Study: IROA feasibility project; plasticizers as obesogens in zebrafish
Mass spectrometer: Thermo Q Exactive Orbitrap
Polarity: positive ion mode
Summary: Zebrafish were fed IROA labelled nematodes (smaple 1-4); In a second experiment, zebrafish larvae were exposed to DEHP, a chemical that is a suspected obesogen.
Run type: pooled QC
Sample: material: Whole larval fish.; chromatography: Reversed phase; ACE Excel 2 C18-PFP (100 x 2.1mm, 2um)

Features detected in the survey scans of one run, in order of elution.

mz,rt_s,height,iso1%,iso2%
140.068,784,1.0e6,5,-
396.332,784,2.1e5,23,-
319.071,784,8.1e5,18,31
81.521,785,5.8e5,-,-
482.325,786,8.9e5,26,5
81.521,787,5.8e5,-,-
179.106,787,2.8e5,13,-
494.325,787,1.7e5,28,-
209.154,787,5.0e5,13,-
352.304,787,2.4e5,21,-
105.110,788,1.3e5,-,-
239.127,789,9.9e5,13,2
590.319,789,1.5e5,35,8
568.336,789,1.2e6,34,8
566.323,789,5.8e5,34,-
196.151,789,3.1e5,-,-
344.278,789,1.4e5,20,-
291.646,789,4.2e5,31,-
295.191,789,2.6e5,24,-
197.154,789,1.6e5,12,-
79.018,789,1.4e5,-,-
308.279,790,2.4e5,18,-
291.252,790,1.9e5,17,-
79.018,791,1.5e5,-,-
81.521,791,4.4e5,-,-
257.174,792,5.2e5,17,2
81.521,793,4.9e5,-,-
431.314,793,1.4e5,34,-
81.521,794,5.0e5,-,-
269.209,795,1.5e5,17,-
313.234,795,1.3e5,-,-
156.042,795,1.8e5,-,-
396.332,796,1.4e5,21,-
454.292,796,1.4e5,22,-
81.521,799,4.7e5,-,-
508.340,799,1.8e5,29,5
352.304,800,1.5e5,19,-
81.521,801,4.3e5,-,-
383.167,801,1.5e5,21,-
570.353,803,3.2e5,33,9
546.355,803,2.0e5,35,6
308.279,803,1.3e5,22,-
473.310,803,5.4e5,29,5
490.336,803,2.1e5,29,7
267.172,803,2.0e5,15,-
495.290,803,1.5e5,30,7
88.076,803,1.4e5,6,-
504.309,803,1.4e5,26,-
81.521,804,4.5e5,-,-
167.070,804,1.1e6,9,1
140.068,804,8.8e5,-,-
267.646,806,1.7e5,24,-
518.322,806,1.2e6,25,-
288.159,806,2.5e5,28,-
454.291,808,1.2e6,22,4
480.307,809,1.9e5,28,5
269.209,809,1.5e5,13,-
81.521,810,3.8e5,-,-
568.336,811,1.9e5,31,-
352.304,812,4.7e5,19,3
335.278,812,2.5e5,21,-
357.261,812,2.0e5,20,-
279.158,813,7.8e5,18,2
149.023,813,6.4e5,8,-
167.034,813,4.6e5,8,-
124.087,814,6.5e5,-,-
225.147,814,3.3e5,14,-
337.103,814,1.6e5,23,-
308.279,815,6.4e5,18,-
291.252,815,5.0e5,17,2
313.233,815,3.8e5,19,-
531.351,816,3.9e5,35,9
228.268,816,2.1e5,-,-
84.064,816,5.2e5,2,-
548.379,816,2.7e5,32,-
267.646,817,4.1e5,-,-
199.169,817,1.5e5,-,-
288.661,817,1.4e5,25,-
276.651,817,3.8e5,30,-
515.312,817,2.5e5,72,-
496.047,817,2.0e5,27,-
297.166,817,3.1e5,27,-
288.160,818,4.1e5,-,-
421.230,818,3.3e5,22,-
522.353,819,1.4e6,29,5
480.307,819,1.2e6,28,5
247.226,820,3.0e5,17,-
269.209,820,1.9e5,15,-
81.521,820,2.7e5,-,-
170.096,822,1.4e5,-,-
438.296,822,1.9e5,24,5
105.110,822,1.4e5,-,-
81.521,823,3.0e5,-,-
258.279,823,2.3e5,20,-
239.164,825,2.3e5,15,-
88.076,826,1.3e5,-,-
279.101,828,6.0e5,19,2
251.069,828,1.7e5,17,-
280.655,828,3.6e5,32,-
81.520,830,2.6e5,-,-
